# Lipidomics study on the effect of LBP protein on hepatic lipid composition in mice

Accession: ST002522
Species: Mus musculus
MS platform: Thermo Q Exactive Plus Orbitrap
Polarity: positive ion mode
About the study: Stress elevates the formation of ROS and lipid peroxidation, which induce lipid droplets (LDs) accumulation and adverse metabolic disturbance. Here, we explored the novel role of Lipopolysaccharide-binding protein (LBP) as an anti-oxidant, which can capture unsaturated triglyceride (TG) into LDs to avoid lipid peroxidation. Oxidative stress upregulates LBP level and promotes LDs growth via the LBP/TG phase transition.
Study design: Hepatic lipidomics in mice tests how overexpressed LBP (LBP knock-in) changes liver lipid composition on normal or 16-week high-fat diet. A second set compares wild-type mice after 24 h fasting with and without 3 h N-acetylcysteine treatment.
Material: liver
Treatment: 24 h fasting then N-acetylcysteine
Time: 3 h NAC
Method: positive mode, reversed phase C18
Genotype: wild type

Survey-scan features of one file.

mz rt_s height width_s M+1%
776.6748 905 1.1e6 5 -
850.4974 905 1.1e6 13 -
362.4889 905 9.1e5 13 47
362.7398 905 8.5e5 15 -
1466.7224 905 7.7e5 12 234
851.4845 905 6.9e5 16 -
366.7600 907 1.5e6 13 -
801.6829 907 8.8e5 46 -
1537.0826 907 7.6e5 16 75
1509.0414 907 7.0e5 9 64
764.6743 908 7.1e6 7 41
1020.7985 908 3.0e6 7 78
303.2310 908 1.8e6 7 27
870.6947 908 1.4e6 5 -
1467.1759 908 1.3e6 13 -
802.6880 908 8.5e5 24 -
793.7075 908 6.8e5 8 -
533.5253 909 1.1e7 5 34
678.6749 909 1.1e7 5 48
970.7829 909 4.7e6 8 54
660.6643 909 3.6e6 5 51
301.2310 909 1.4e6 11 -
851.6891 909 6.7e5 7 -
798.6738 910 5.4e6 6 50
888.7635 910 3.0e6 6 51
800.7465 910 1.5e6 5 43
828.7056 910 1.3e6 5 -
781.6469 910 1.2e6 4 -
1019.7836 910 8.3e5 9 -
808.6581 910 7.6e5 4 -
1018.7823 910 7.3e5 5 -
1517.0173 912 7.0e6 14 89
810.5992 912 5.8e6 60 -
1476.9924 912 3.8e6 25 -
625.5185 912 3.4e6 16 55
914.7774 912 2.4e6 6 64
541.4603 912 1.5e6 16 38
367.3348 912 1.4e6 7 -
210.0790 912 9.3e5 53 -
1156.8654 912 8.4e5 7 80
942.8044 912 6.6e5 16 79
1129.3154 913 3.2e6 5 107
1128.3142 913 2.5e6 5 -
647.5028 913 1.9e6 14 46
523.4499 913 1.9e6 30 -
1497.9626 913 1.2e6 18 100
734.5682 913 7.6e5 49 -
756.6998 913 6.9e5 4 -
893.7404 914 8.4e6 16 -
782.5680 914 6.7e6 50 47
758.5681 914 6.6e6 62 -
916.7372 914 5.2e6 8 66
807.5714 914 3.5e6 51 -
815.6986 914 2.8e6 39 -
845.7410 914 2.5e6 9 -
812.6078 914 1.1e6 50 -
383.3661 914 1.1e6 5 -
886.7844 914 7.3e5 7 -
790.6905 916 7.6e6 8 54
890.7212 916 2.8e6 7 69
847.7529 916 6.3e5 9 -
852.7057 917 2.0e6 7 58
1543.0338 917 1.8e6 13 85
866.7763 919 1.4e6 9 59
840.7064 920 9.5e6 7 64
902.8139 920 3.7e6 46 -
906.8450 920 2.1e6 47 -
988.8324 920 1.4e6 8 58
893.7950 920 1.2e6 14 62
995.7857 921 7.0e6 7 -
994.7847 921 6.6e6 5 -
1519.0282 921 4.8e6 21 83
1038.8482 921 1.6e6 7 52
1022.8147 921 1.5e6 5 66
1002.8473 921 1.4e6 9 79
1024.8293 921 1.1e6 5 84
920.8211 921 1.0e6 12 49
973.7248 921 9.3e5 7 -
1010.8068 921 8.4e5 7 -
923.7070 921 8.1e5 7 66
812.5418 921 8.0e5 17 -
919.8052 921 7.7e5 13 -
242.1885 921 7.1e5 5 -
960.7936 921 6.2e5 15 -
630.6178 922 1.9e6 8 47
1052.8629 922 1.5e6 5 76
793.6842 922 8.9e5 6 51
680.6908 924 1.7e6 5 -
1545.0431 924 1.0e6 19 80
942.7522 925 1.1e7 5 80
1425.9762 925 2.4e6 15 91
1132.8653 925 1.8e6 5 69
1416.9884 925 1.5e6 14 85
1447.9568 925 1.0e6 9 94
1473.9685 926 1.1e7 18 82
1443.0030 926 9.3e6 15 88
939.8187 926 1.0e6 5 -
827.6893 926 9.6e5 5 -
1469.8008 926 7.5e5 9 -
778.6901 926 7.0e5 8 49
910.7856 926 6.6e5 5 -
962.8189 926 6.4e5 6 39
806.5680 928 6.9e6 50 -
786.5992 928 5.0e6 53 54
760.5824 928 3.8e6 50 39
759.5714 928 3.6e6 50 -
881.7185 928 3.4e6 5 -
811.6025 928 3.0e6 52 -
813.6868 928 1.9e6 35 -
367.2487 928 1.7e6 15 41
808.5787 928 1.6e6 52 -
787.6666 928 1.1e6 45 -
803.6895 928 1.0e6 6 -
524.3706 928 9.2e5 10 -
303.2309 928 7.4e5 10 -
703.5738 928 6.6e5 51 -
969.8340 929 1.1e7 6 70
886.7467 929 4.2e6 6 61
367.4998 929 1.4e6 14 -
940.7924 929 1.1e6 9 81
1553.1108 929 8.7e5 19 100
1470.2370 929 7.6e5 6 -
367.2635 929 7.0e5 14 -
866.7219 930 1.2e7 5 56
912.7612 930 4.2e6 6 70
995.8499 930 1.0e6 6 88
369.3506 931 1.8e6 14 -
932.7673 931 1.6e6 5 -
236.1961 931 1.5e6 5 -
828.7070 931 1.2e6 6 -
1525.0744 931 9.2e5 15 -
1478.0071 933 1.2e7 16 83
1028.8627 933 4.9e6 6 76
1014.8479 933 4.1e6 5 84
1499.9821 933 3.1e6 16 92
236.1884 933 2.6e6 6 -
1000.8301 933 2.4e6 8 71
986.8074 933 2.2e6 5 59
301.2250 933 2.1e6 14 -
949.7236 933 1.9e6 8 71
236.4392 933 1.7e6 5 -
930.7534 933 1.4e6 5 -
985.7966 933 1.4e6 6 -
965.6973 933 1.1e6 6 44
236.4467 933 9.8e5 8 -
663.5740 933 8.2e5 41 -
978.8467 934 4.9e6 6 62
964.8332 934 4.2e6 6 61
864.7632 934 2.0e6 6 53
223.6847 934 1.9e6 6 -
223.9356 934 1.2e6 5 -
854.7219 934 1.0e6 14 60
223.6916 934 1.0e6 10 -
877.7271 934 7.4e5 13 46
915.6818 934 7.3e5 20 70
794.6874 934 7.2e5 9 -
999.8182 935 2.0e6 6 -
1523.0619 935 1.7e6 17 -
793.6829 935 8.2e5 9 -
907.7242 936 3.9e6 5 -
1203.3343 936 2.8e6 5 -
1022.8144 936 2.5e6 6 83
1205.3313 936 2.1e6 4 -
1202.3333 936 1.9e6 4 -
803.6897 936 1.8e6 7 -
885.6719 936 1.4e6 4 -
1052.8635 936 1.1e6 4 -
1020.8007 936 1.0e6 13 100
881.8255 936 7.4e5 20 -
752.6329 938 4.0e6 5 48
776.7473 938 1.8e6 4 -
890.7783 939 3.1e6 9 66
555.4559 939 2.8e6 5 36
952.8302 939 2.6e6 10 67
1521.0476 939 2.1e6 19 71
938.8201 939 2.0e6 9 55
916.7935 939 1.9e6 10 79
740.6753 939 1.2e6 6 -
541.4604 939 1.1e6 19 -
285.2206 939 9.9e5 10 -
217.1812 939 6.5e5 11 -
766.6910 940 3.8e6 5 52
802.7635 940 1.5e6 6 64
907.8492 940 1.2e6 42 -
873.6949 940 1.1e6 6 -
765.5765 940 8.5e5 42 -
852.7962 940 8.1e5 42 -
804.7062 941 5.5e6 5 55
732.6861 941 2.7e6 5 -
830.7234 941 2.6e6 6 55
1483.0339 941 2.1e6 18 81
553.4242 941 1.6e6 5 -
832.7356 941 1.4e6 5 -
718.8151 941 1.1e6 5 -
511.4715 941 9.5e5 4 -
283.2049 941 7.8e5 40 -
906.7530 943 8.3e6 5 69
934.7816 943 1.9e6 6 92
899.7086 943 1.6e6 19 68
849.7721 943 1.2e6 42 -
862.7847 943 1.1e6 7 -
925.7238 944 7.0e6 6 70
976.8301 944 4.0e6 6 71
975.8178 944 3.4e6 6 -
932.7675 944 2.4e6 8 69
230.4467 944 1.4e6 5 -
1030.8761 944 1.3e6 10 83
903.7412 944 7.9e5 12 -
1017.8653 944 7.3e5 6 -
823.6781 944 6.3e5 5 -
1004.8630 945 1.1e7 6 74
990.8477 945 8.6e6 6 69
230.1886 945 4.0e6 6 21
962.8128 945 2.9e6 6 64
856.7406 945 2.8e6 13 79
230.4393 945 2.6e6 5 -
961.7949 945 2.5e6 6 -
941.6977 945 2.3e6 5 73
230.1959 945 2.2e6 6 -
888.8011 945 1.3e6 11 65
997.8031 946 6.0e6 8 -
764.5215 946 1.9e6 21 -
1024.8288 946 1.2e6 8 -
811.6944 948 8.9e6 6 62
828.7202 948 4.8e6 5 69
886.7824 948 1.0e6 8 61
913.8115 948 7.8e5 10 -
958.7843 948 6.2e5 6 -
998.8121 949 7.0e6 6 64
928.8297 949 6.3e6 6 69
914.8174 949 4.9e6 6 58
1028.8626 949 4.0e6 5 76
1014.8470 949 3.1e6 5 66
949.7223 949 2.2e6 5 59
849.6929 949 2.0e6 6 87
236.1884 949 1.7e6 5 -
547.4706 949 1.5e6 5 -
211.1811 949 1.4e6 7 -
1054.8791 949 1.3e6 4 -
1040.8633 949 1.1e6 6 -
211.4319 949 9.3e5 5 -
975.7395 949 8.4e5 5 62
858.7545 949 8.2e5 5 -
638.5712 949 8.1e5 76 -
1026.8429 949 6.5e5 5 -
1445.0183 950 8.8e6 11 83
1427.9912 950 2.4e6 11 90
1419.0032 950 1.6e6 12 91
1503.0071 950 1.3e6 16 -
885.7651 950 1.3e6 8 -
217.1066 950 6.8e5 11 -
1455.0103 951 9.4e6 19 51
796.7171 951 3.7e6 5 -
573.4866 951 3.2e6 7 30
768.6862 951 2.3e6 5 -
798.7246 951 9.9e5 7 -
1480.0214 952 6.0e6 19 78
1523.0649 952 2.6e6 19 103
778.7630 952 1.2e6 5 -
821.7311 952 1.2e6 7 -
892.6868 952 9.0e5 15 -
224.1886 953 1.2e7 5 20
952.8297 953 9.0e6 6 74
224.4393 953 7.6e6 5 -
224.1957 953 6.8e6 5 -
938.8104 953 5.2e6 6 68
879.7429 953 4.7e6 5 53
937.7951 953 4.6e6 6 -
224.4464 953 4.3e6 5 -
917.6979 953 4.2e6 5 55
301.2289 953 3.3e6 14 -
1506.0354 953 9.2e5 13 81
882.7534 954 6.4e6 6 72
561.5570 954 5.0e6 5 -
1276.3517 954 4.0e6 5 86
888.7636 954 3.9e6 7 51
916.7874 954 1.9e6 8 -
990.8476 957 1.3e7 6 66
230.1885 957 8.9e6 6 22
230.4392 957 5.5e6 6 -
977.8324 957 4.9e6 6 -
230.1959 957 4.7e6 6 -
230.4466 957 3.0e6 6 -
961.7951 957 2.8e6 6 -
634.5401 957 2.8e6 75 -
210.1332 957 1.7e6 13 -
647.5035 957 1.7e6 5 -
904.7455 957 1.6e6 8 -
267.2100 957 1.4e6 14 -
217.1065 957 6.6e5 9 -
951.7403 958 6.1e6 6 68
1031.8819 958 5.7e6 5 -
1016.8637 958 5.5e6 6 73
1030.8789 958 4.9e6 6 -
941.6976 958 4.2e6 5 60
236.6922 958 4.1e6 5 29
962.8081 958 3.8e6 5 59
997.8664 958 3.5e6 5 85
236.9431 958 3.1e6 5 -
914.7752 958 2.8e6 7 66
1002.8477 958 2.2e6 5 87
967.7119 958 2.2e6 6 61
236.6998 958 2.2e6 6 -
988.8241 958 1.4e6 6 85
987.8121 958 1.4e6 5 -
629.5471 958 1.4e6 26 -
1075.9134 958 1.1e6 6 87
899.7111 958 6.4e5 9 -
940.8308 959 1.1e7 6 61
954.8454 959 9.0e6 14 93
875.7082 959 7.6e6 7 74
217.6848 959 5.4e6 5 20
832.7368 959 3.1e6 13 58
853.7254 959 3.0e6 5 56
217.9357 959 2.8e6 6 -
217.6915 959 2.8e6 5 -
597.4878 959 1.9e6 8 -
891.6829 959 1.8e6 8 -
217.9422 959 1.6e6 11 -
598.4905 959 1.3e6 7 -
1485.0479 959 1.2e6 11 -
894.8001 959 1.0e6 12 -
632.6338 960 8.4e5 11 -
686.5716 960 6.6e5 24 -
892.7942 961 2.4e6 8 -
918.8087 961 1.3e6 17 -
825.7632 961 1.0e6 5 -
524.4541 961 9.6e5 18 -
824.7614 961 9.6e5 5 -
1473.9638 961 8.9e5 6 -
769.5558 961 7.1e5 13 -
779.6903 962 3.0e6 5 61
942.8436 962 2.3e6 11 38
805.7046 962 1.6e6 8 -
636.5543 962 1.3e6 18 -
251.1999 962 6.3e5 5 -
555.4558 964 3.1e6 5 -
764.5724 964 1.6e6 43 -
383.3299 964 1.0e6 41 -
915.8187 964 7.3e5 5 -
811.6948 965 1.1e7 6 57
996.8007 965 1.1e7 5 74
878.8143 965 1.0e7 64 -
976.8288 965 9.1e6 8 80
1032.8931 965 2.4e6 6 63
953.7529 965 2.3e6 7 63
1018.8788 965 1.7e6 7 73
1024.8311 965 1.4e6 8 92
919.8126 965 1.0e6 6 -
1486.0518 965 8.0e5 12 -
908.7676 966 8.4e6 6 71
1421.0187 966 4.0e6 11 -
806.7185 966 2.0e6 6 -
1404.9940 966 1.4e6 11 -
805.7813 966 1.2e6 5 -
604.5364 966 1.2e6 22 -
658.5400 966 1.2e6 75 -
680.4798 966 7.3e5 11 -
927.7378 968 1.3e7 6 75
224.1887 968 1.2e7 5 21
1006.8785 968 1.2e7 6 76
992.8632 968 1.2e7 6 74
230.6924 968 8.4e6 6 27
224.4395 968 7.8e6 5 -
938.8093 968 6.3e6 5 -
224.1958 968 6.1e6 6 -
937.7953 968 5.6e6 6 -
879.7423 968 5.5e6 5 45
230.9430 968 5.5e6 6 -
917.6979 968 4.8e6 6 51
230.6997 968 4.1e6 6 25
963.8114 968 4.0e6 6 -
224.4465 968 3.7e6 6 -
964.8269 968 3.2e6 6 62
623.5025 968 3.1e6 5 39
230.9505 968 2.6e6 6 -
943.7122 968 2.4e6 8 84
905.7580 968 2.2e6 6 67
1423.0232 968 1.8e6 10 -
625.5181 968 1.4e6 7 -
750.5571 968 7.9e5 11 -
302.3044 968 7.2e5 8 -
327.2522 968 6.7e5 10 -
541.4589 968 6.5e5 6 -
794.7221 969 1.1e7 5 54
768.7066 969 3.2e6 5 42
1430.0056 969 2.2e6 11 83
1098.8892 969 1.3e6 6 -
339.2884 969 7.8e5 30 -
638.5711 969 7.3e5 12 -
934.7832 970 1.1e7 6 75
539.4448 970 7.6e6 6 35
1351.3695 970 3.9e6 5 -
960.7993 970 2.6e6 5 72
1350.3692 970 2.6e6 5 -
578.5209 970 2.0e6 12 25
571.4501 970 1.2e6 5 -
1403.9943 970 1.2e6 8 -
1447.0331 971 7.4e6 12 81
904.8279 971 6.7e6 5 53
